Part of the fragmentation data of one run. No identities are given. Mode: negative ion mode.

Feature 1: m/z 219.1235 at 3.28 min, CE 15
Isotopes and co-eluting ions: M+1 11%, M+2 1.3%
large, >15%: 105.0324 / 109.0316 / 119.0496 / 134.0356 / 134.0397 / 136.0521 / 143.0171 / 150.9839 / 151.0345 / 158.1261 / 161.0238 / 174.0336 / 175.0068 / 178.0989 / 189.0464.

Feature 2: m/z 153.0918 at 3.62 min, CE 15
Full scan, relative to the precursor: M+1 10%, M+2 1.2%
large, >15%: 79.7933 / 153.0906.

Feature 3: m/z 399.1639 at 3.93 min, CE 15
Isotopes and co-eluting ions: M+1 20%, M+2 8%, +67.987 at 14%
large, >15%: 399.1651. small, <15%: 77.0385 / 85.0290 / 95.0142 / 99.0459 / 113.0260 / 136.0880 / 150.9359 / 160.1100 / 175.1115 / 179.1078 / 202.0846 / 207.1001 / 224.1003 / 226.0222 / 259.1470 / 266.1177 / 285.0760 / 288.0152 / 318.1365 / 335.0644 / 396.7078.

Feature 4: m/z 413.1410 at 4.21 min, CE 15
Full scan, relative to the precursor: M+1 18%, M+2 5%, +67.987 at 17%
large, >15%: 345.1546. small, <15%: 79.9549 / 83.0144 / 113.0239 / 132.0217 / 152.0249 / 154.9393 / 157.0121 / 203.0340 / 213.0549 / 229.0494 / 235.1351 / 323.1155 / 346.1552 / 346.1631 / 349.0497 / 349.1982 / 369.0891 / 369.1773 / 413.1448.

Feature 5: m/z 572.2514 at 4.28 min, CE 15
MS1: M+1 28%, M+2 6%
large, >15%: 96.9603 / 572.2514. small, <15%: 79.9591 / 98.9549 / 113.0242 / 167.0347 / 209.0789 / 218.1224 / 298.0815 / 301.0685 / 313.0718 / 315.0850 / 316.0921 / 316.0999 / 330.1154 / 331.1149 / 345.1533 / 507.1476 / 526.2307 / 528.2758 / 529.1317 / 539.9927.

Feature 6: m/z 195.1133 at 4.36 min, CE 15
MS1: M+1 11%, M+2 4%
large, >15%: 106.0431 / 107.0393 / 125.0601 / 148.8987 / 153.0549 / 159.8926 / 165.9954 / 180.0288 / 195.1117.

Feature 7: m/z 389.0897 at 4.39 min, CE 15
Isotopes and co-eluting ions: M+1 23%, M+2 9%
large, >15%: 165.0208 / 166.0269 / 167.0344 / 180.0432 / 195.0644 / 235.0980 / 250.1148 / 250.1227 / 265.1424 / 389.0884. small, <15%: 137.0250 / 137.0336 / 165.0563 / 168.0408 / 217.0849 / 218.0956 / 226.2728 / 233.1172 / 236.1028 / 256.0381 / 265.1535 / 345.1540.

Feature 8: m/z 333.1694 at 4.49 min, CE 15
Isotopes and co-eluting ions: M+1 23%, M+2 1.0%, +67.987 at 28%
large, >15%: 127.0504 / 128.0360 / 140.1069 / 145.0620 / 207.1501 / 269.1502. small, <15%: 84.0442 / 109.0405 / 128.0322 / 201.9975 / 213.0893 / 219.0997 / 220.1008 / 225.1605 / 242.8858 / 251.1404 / 256.0969 / 287.9104 / 290.1829.

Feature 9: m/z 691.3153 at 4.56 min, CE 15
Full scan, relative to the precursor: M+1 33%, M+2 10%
large, >15%: 345.1541. small, <15%: 346.1576.

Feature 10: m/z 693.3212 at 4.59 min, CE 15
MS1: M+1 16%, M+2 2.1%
large, >15%: 345.1545 / 346.1579 / 347.1599.

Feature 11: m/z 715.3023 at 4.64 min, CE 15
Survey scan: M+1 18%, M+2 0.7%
large, >15%: 112.9866 / 175.0269 / 180.1543 / 206.9363 / 223.0410 / 311.0253 / 345.1492 / 345.1574 / 346.1572 / 368.2621 / 371.0656 / 385.1912 / 408.9934 / 418.0893 / 471.0886 / 487.0508 / 534.0788 / 607.8378 / 610.3224 / 630.2634 / 671.2313 / 715.3109.

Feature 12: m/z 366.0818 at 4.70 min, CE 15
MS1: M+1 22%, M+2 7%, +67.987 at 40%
large, >15%: 96.0160 / 97.0298 / 115.0411 / 115.0456 / 133.0673 / 139.0004 / 148.0057 / 161.0618 / 162.0936 / 166.0878 / 177.0921 / 193.9745 / 203.0924 / 221.9524 / 238.0830 / 240.0802 / 286.8466 / 287.0984 / 288.1224 / 319.1909 / 320.2023 / 324.1103.

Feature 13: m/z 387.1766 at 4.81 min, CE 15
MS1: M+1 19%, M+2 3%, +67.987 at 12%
large, >15%: 235.0965 / 319.1899 / 320.1924. small, <15%: 137.0239 / 152.0107 / 163.0401 / 166.0271 / 167.0339 / 180.0418 / 218.0960 / 233.0807 / 236.0994 / 248.1051 / 250.1207 / 263.1266 / 265.1430 / 275.1994 / 307.1153 / 345.1521 / 387.1770.

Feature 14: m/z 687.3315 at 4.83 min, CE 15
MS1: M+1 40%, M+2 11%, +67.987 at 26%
large, >15%: 345.1534. small, <15%: 687.3311.

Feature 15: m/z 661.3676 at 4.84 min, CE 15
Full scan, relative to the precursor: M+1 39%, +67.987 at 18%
large, >15%: 113.0251 / 184.9508 / 345.1541 / 400.0696 / 482.0122. small, <15%: 120.0127 / 137.0622 / 175.0265 / 221.1215 / 241.9668 / 271.1447 / 287.2568 / 290.9392 / 293.1013 / 315.1010 / 443.2143 / 444.2137 / 487.1814 / 488.2147 / 490.2486 / 528.2442 / 581.1174.

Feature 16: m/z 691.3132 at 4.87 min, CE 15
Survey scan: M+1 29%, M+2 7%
large, >15%: 345.1536. small, <15%: 346.1566.

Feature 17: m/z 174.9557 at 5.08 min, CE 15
large, >15%: 60.0783 / 128.9078 / 135.0846 / 145.0286 / 159.0486 / 174.9548.

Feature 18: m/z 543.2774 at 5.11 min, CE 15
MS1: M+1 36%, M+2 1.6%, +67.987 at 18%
large, >15%: 285.0418 / 301.0731 / 302.0733 / 308.0293 / 323.0537 / 499.0821 / 543.2775. small, <15%: 107.0126 / 151.0034 / 201.0155 / 227.0352 / 273.2569 / 301.0665 / 302.0793 / 309.0321 / 324.0522 / 337.0556 / 368.1065 / 411.1233 / 429.1127 / 477.1334 / 500.0860.

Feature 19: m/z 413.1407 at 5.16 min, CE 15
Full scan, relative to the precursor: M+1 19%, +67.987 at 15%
large, >15%: 345.1539 / 346.1575. small, <15%: 88.0137 / 95.0138 / 285.0422 / 301.0695 / 301.0759 / 340.9722.

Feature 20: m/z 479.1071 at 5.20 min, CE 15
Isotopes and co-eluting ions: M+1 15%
large, >15%: 113.0238 / 301.0693 / 302.0745 / 303.0760 / 479.1108. small, <15%: 136.0172 / 151.0041 / 158.0367 / 164.0099 / 175.0224 / 199.0372 / 200.0405 / 200.0467 / 201.0491 / 202.0230 / 215.0692 / 233.0832 / 241.0504 / 243.0634 / 286.0431 / 287.0480 / 345.1523.

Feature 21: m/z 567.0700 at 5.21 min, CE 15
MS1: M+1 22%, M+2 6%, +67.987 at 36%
large, >15%: 301.0714 / 323.0524 / 499.0839 / 500.0868. small, <15%: 151.0038 / 152.0060 / 223.0007 / 258.1832 / 280.0300 / 297.7899 / 301.0808 / 302.0728 / 308.0301 / 324.0536 / 325.0519 / 431.1873 / 471.0050 / 499.1083 / 500.0768 / 501.0818 / 506.3141 / 567.0633.

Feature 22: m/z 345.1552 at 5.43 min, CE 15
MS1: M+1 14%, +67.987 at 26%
large, >15%: 75.0069 / 89.0254 / 95.0136 / 113.0260 / 115.0436 / 116.9817 / 121.0285 / 124.0073 / 136.0395 / 162.9531 / 163.0432 / 164.0744 / 169.0149 / 169.1255 / 174.0682 / 183.0683 / 215.1460 / 256.0678 / 269.0793 / 277.1095 / 301.1273 / 329.1960.

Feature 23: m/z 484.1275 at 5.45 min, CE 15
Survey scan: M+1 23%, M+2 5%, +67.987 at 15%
large, >15%: 272.1286 / 273.1335 / 484.1239. small, <15%: 273.1280.

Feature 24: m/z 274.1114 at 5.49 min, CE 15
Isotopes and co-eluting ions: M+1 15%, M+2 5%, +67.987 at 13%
large, >15%: 274.1117. small, <15%: 80.9654 / 106.9818 / 107.9847 / 108.9752 / 121.0269 / 133.0300 / 147.0441 / 162.0935 / 163.0414 / 163.0754 / 171.0443 / 185.8762 / 187.0743 / 204.0729 / 208.1369 / 226.0264 / 227.0357 / 229.0826 / 230.1573 / 241.8825 / 260.2957.

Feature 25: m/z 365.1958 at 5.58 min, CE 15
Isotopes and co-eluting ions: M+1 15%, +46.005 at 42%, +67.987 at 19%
large, >15%: 117.0331 / 119.0513 / 133.0298 / 151.0000 / 161.0620 / 189.0567 / 189.1283 / 203.1425 / 222.9926 / 235.0762 / 235.1806 / 243.1328 / 255.0388 / 265.1425 / 267.0974 / 273.1810 / 275.2009 / 276.2055 / 287.0618 / 301.1980 / 319.1005 / 319.1874.

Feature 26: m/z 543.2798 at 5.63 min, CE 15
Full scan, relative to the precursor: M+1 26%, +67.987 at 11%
large, >15%: 543.2797. small, <15%: 85.0295 / 113.0253 / 337.2384 / 339.1100 / 425.2569 / 483.2585 / 525.2693.

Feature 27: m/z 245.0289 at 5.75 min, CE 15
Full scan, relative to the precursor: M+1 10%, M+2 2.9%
large, >15%: 148.0523 / 149.0564 / 150.0596 / 163.0768. small, <15%: 147.0449 / 164.0783.

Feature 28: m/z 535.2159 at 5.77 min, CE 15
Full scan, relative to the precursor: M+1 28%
large, >15%: 535.2151. small, <15%: 72.9962 / 85.0294 / 92.0673 / 182.1315 / 193.0373 / 213.1321 / 243.1404 / 269.1205 / 270.1587 / 284.1438 / 286.0499 / 326.1473 / 329.1743 / 349.0856 / 350.1080 / 360.1471 / 362.2105 / 465.8359 / 467.9742 / 469.1730 / 471.4891.

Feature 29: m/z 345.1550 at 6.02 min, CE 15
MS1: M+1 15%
large, >15%: 264.1603 / 265.1635. small, <15%: 122.0374.

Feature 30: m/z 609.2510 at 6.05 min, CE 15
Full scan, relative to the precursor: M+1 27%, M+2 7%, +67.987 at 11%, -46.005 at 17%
large, >15%: 503.2236 / 533.2333 / 534.2369 / 541.2646 / 542.2698. small, <15%: 197.0058 / 535.2377 / 543.2697 / 545.2367 / 546.2395 / 563.2451 / 564.2397 / 564.2536.

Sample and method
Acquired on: Waters SYNAPT G2-S
